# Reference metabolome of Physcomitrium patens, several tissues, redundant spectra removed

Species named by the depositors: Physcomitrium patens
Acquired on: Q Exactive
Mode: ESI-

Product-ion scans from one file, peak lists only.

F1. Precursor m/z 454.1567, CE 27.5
<pre>
• 59.012 30
• 61.987 100
• 305.160 3
</pre>

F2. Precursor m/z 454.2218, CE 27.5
<pre>
• 55.017 7
• 58.028 20
• 59.012 37
• 71.012 5
• 73.028 35
• 83.012 48
• 100.039 32
• 101.023 38
• 113.024 6
• 131.034 6
• 140.034 12
• 142.050 100
• 160.060 3
• 161.044 5
• 202.071 30
• 215.165 63
• 238.050 5
• 257.176 20
• 349.034 3
• 374.679 3
• 416.146 4
• 454.222 49
</pre>

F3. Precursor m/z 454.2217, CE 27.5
<pre>
• 58.028 18
• 59.012 48
• 61.987 22
• 71.012 8
• 73.028 59
• 83.012 54
• 100.039 20
• 101.023 34
• 113.023 14
• 135.044 5
• 140.034 8
• 142.050 77
• 143.034 8
• 202.072 13
• 215.165 100
• 257.176 39
• 287.186 8
• 440.726 5
• 454.221 58
</pre>

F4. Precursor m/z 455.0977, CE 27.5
<pre>
• 78.958 76
• 96.968 100
• 138.979 4
• 199.001 12
• 212.082 5
• 213.016 11
• 241.073 5
• 255.089 7
• 455.098 27
</pre>

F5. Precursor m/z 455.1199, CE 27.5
<pre>
• 59.012 100
• 71.012 26
• 73.028 18
• 83.012 4
• 85.028 8
• 87.007 3
• 89.023 26
• 101.023 29
• 113.023 13
• 119.034 11
• 125.059 17
• 145.065 7
• 161.044 4
• 169.050 6
• 179.056 4
• 271.204 5
• 325.129 11
• 369.119 18
• 393.120 6
• 411.130 74
</pre>

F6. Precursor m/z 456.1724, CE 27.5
<pre>
• 59.012 38
• 61.987 100
• 96.959 8
• 101.023 3
• 307.177 4
</pre>

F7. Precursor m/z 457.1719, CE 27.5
<pre>
• 59.012 100
• 71.012 31
• 73.028 77
• 83.012 19
• 85.028 3
• 89.023 10
• 101.023 62
• 113.023 13
• 131.034 5
• 143.034 7
• 147.117 20
• 149.044 5
• 161.044 12
• 191.107 20
• 217.002 4
• 413.182 11
</pre>

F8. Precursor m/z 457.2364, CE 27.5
<pre>
• 78.958 54
• 96.968 6
• 152.995 100
• 171.005 4
• 457.236 4
</pre>

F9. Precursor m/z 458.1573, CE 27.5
<pre>
• 59.012 58
• 61.987 13
• 96.959 15
• 98.954 11
• 102.055 14
• 128.034 32
• 134.060 7
• 146.045 11
• 160.040 8
• 161.047 12
• 162.055 16
• 171.077 8
• 193.038 12
• 214.086 9
• 226.087 7
• 257.094 18
• 269.093 31
• 285.125 11
• 311.104 100
• 329.115 35
• 414.167 7
• 458.157 40
</pre>

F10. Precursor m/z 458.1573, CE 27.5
<pre>
• 59.012 8
• 84.044 7
• 102.055 15
• 106.065 62
• 108.080 13
• 128.034 100
• 131.060 8
• 146.045 15
• 172.024 9
• 191.119 4
• 217.098 8
• 241.134 36
• 266.130 6
• 267.114 4
• 285.125 41
• 378.146 6
• 396.156 23
• 414.167 41
</pre>

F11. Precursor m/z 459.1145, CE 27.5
<pre>
• 75.007 9
• 116.927 5
• 135.029 31
• 135.044 100
• 161.023 15
• 179.034 100
• 297.061 6
• 323.077 13
• 341.087 21
• 459.115 29
</pre>

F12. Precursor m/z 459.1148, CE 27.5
<pre>
• 59.012 22
• 71.012 8
• 73.028 4
• 75.007 31
• 80.964 13
• 87.008 4
• 89.023 8
• 96.959 11
• 101.023 5
• 116.927 3
• 128.034 10
• 133.028 12
• 134.036 4
• 135.029 100
• 135.044 91
• 160.015 5
• 161.023 67
• 179.034 89
• 297.061 7
• 323.077 50
• 341.088 47
• 459.114 24
</pre>

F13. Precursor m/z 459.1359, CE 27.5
<pre>
• 73.028 41
• 99.007 6
• 116.927 15
• 117.018 100
</pre>

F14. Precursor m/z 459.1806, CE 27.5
<pre>
• 59.012 15
• 84.044 4
• 86.023 21
• 127.050 4
• 127.086 15
• 128.034 100
• 135.117 12
• 153.066 9
• 171.077 52
• 209.118 14
• 215.067 10
• 243.106 16
• 330.138 46
• 441.170 8
• 459.181 22
</pre>

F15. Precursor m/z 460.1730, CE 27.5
<pre>
• 59.012 4
• 102.055 31
• 122.060 5
• 128.034 89
• 146.045 31
• 226.123 20
• 227.119 4
• 239.083 5
• 241.097 7
• 252.104 5
• 253.098 21
• 254.106 9
• 267.115 17
• 269.130 45
• 280.085 5
• 295.109 100
• 313.119 23
• 331.131 7
• 338.151 4
• 398.173 12
• 442.162 51
• 460.173 35
</pre>

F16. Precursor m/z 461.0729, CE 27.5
<pre>
• 59.012 37
• 71.013 6
• 75.007 20
• 89.023 5
• 128.034 26
• 135.029 35
• 135.044 100
• 161.994 7
• 163.002 11
• 176.982 7
• 189.990 46
• 193.014 9
• 237.056 12
• 281.046 15
• 285.041 11
• 297.039 7
• 306.078 5
• 315.052 5
• 325.035 84
• 341.031 8
• 343.046 28
• 371.039 6
</pre>

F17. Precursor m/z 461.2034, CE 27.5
<pre>
• 59.012 100
</pre>

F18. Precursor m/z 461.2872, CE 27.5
<pre>
• 59.012 24
• 103.039 100
• 128.034 4
• 189.076 4
</pre>

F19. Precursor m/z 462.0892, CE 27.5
<pre>
• 59.012 20
• 61.987 52
• 71.012 6
• 101.023 3
• 107.049 100
• 128.034 3
• 146.045 3
• 151.039 29
• 203.056 3
• 297.089 5
• 355.104 3
• 444.138 6
</pre>

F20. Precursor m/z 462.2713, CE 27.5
<pre>
• 59.012 66
• 74.023 3
• 116.034 5
• 140.034 4
• 243.196 100
</pre>

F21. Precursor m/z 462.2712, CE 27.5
<pre>
• 59.012 61
• 74.023 12
• 99.007 4
• 116.034 11
• 126.055 4
• 140.034 14
• 243.196 100
• 462.269 4
</pre>

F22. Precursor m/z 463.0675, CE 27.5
<pre>
• 91.054 5
• 119.049 5
• 121.065 4
• 131.049 2
• 133.028 4
• 135.044 5
• 147.044 15
• 149.023 2
• 161.060 2
• 171.044 3
• 173.023 2
• 174.031 3
• 175.039 24
• 189.055 8
• 199.039 4
• 217.016 3
• 217.050 7
• 219.029 46
• 243.030 7
• 245.009 7
• 419.078 2
• 463.067 100
</pre>

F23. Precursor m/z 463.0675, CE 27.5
<pre>
• 135.044 5
• 149.023 4
• 169.065 5
• 173.060 3
• 175.039 4
• 197.060 9
• 199.039 5
• 241.050 70
• 242.054 3
• 267.030 4
• 419.078 100
• 420.081 6
</pre>

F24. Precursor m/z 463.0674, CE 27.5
<pre>
• 59.012 10
• 109.028 14
• 133.028 45
• 147.044 4
• 169.065 4
• 171.044 4
• 175.039 14
• 197.060 14
• 199.039 7
• 209.061 4
• 217.003 7
• 219.029 5
• 239.070 8
• 241.050 42
• 265.051 14
• 267.030 5
• 283.061 21
• 284.033 6
• 309.041 6
• 419.077 100
• 420.081 5
• 463.068 53
</pre>

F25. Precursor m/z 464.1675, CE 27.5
<pre>
• 59.012 12
• 61.987 14
• 84.044 5
• 102.055 7
• 106.065 5
• 123.031 4
• 128.034 100
• 134.060 28
• 136.076 7
• 138.055 25
• 146.044 10
• 152.071 23
• 172.024 32
• 177.066 5
• 196.061 23
• 219.114 4
• 245.093 8
• 263.104 19
• 307.093 13
• 325.104 30
• 335.125 4
• 464.168 31
</pre>

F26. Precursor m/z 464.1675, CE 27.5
<pre>
• 59.012 4
• 84.044 5
• 102.055 11
• 106.065 15
• 128.034 50
• 134.060 61
• 136.076 6
• 146.045 15
• 159.055 5
• 177.066 3
• 178.050 28
• 201.103 11
• 245.093 20
• 263.103 4
• 289.083 15
• 307.094 100
</pre>

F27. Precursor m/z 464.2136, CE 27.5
<pre>
• 59.012 15
• 70.028 4
• 72.044 7
• 74.023 100
• 98.023 6
• 99.007 8
• 116.034 99
• 126.055 4
• 140.034 17
• 165.127 8
• 183.138 24
• 185.117 59
• 207.139 4
• 218.067 9
• 227.129 8
• 245.139 88
• 251.129 11
• 287.150 9
• 347.171 4
• 464.214 45
</pre>

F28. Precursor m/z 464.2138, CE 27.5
<pre>
• 59.012 23
• 74.023 8
• 116.034 8
• 126.055 3
• 128.034 4
• 140.034 4
• 183.138 26
• 185.117 69
• 227.128 6
• 245.139 100
• 246.144 3
• 464.215 10
</pre>

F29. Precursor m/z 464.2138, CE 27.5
<pre>
• 59.012 22
• 116.034 3
• 165.128 4
• 183.138 25
• 185.118 76
• 227.128 7
• 245.139 100
• 464.216 5
</pre>

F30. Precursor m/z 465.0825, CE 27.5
<pre>
• 59.012 5
• 135.044 21
• 145.065 5
• 147.044 7
• 149.059 4
• 159.044 11
• 161.023 4
• 173.060 28
• 175.039 30
• 191.071 21
• 201.055 4
• 215.071 38
• 217.050 29
• 219.030 21
• 235.061 10
• 245.045 7
• 259.061 100
• 261.040 8
• 285.039 3
• 303.051 19
• 421.093 80
• 422.097 4
</pre>
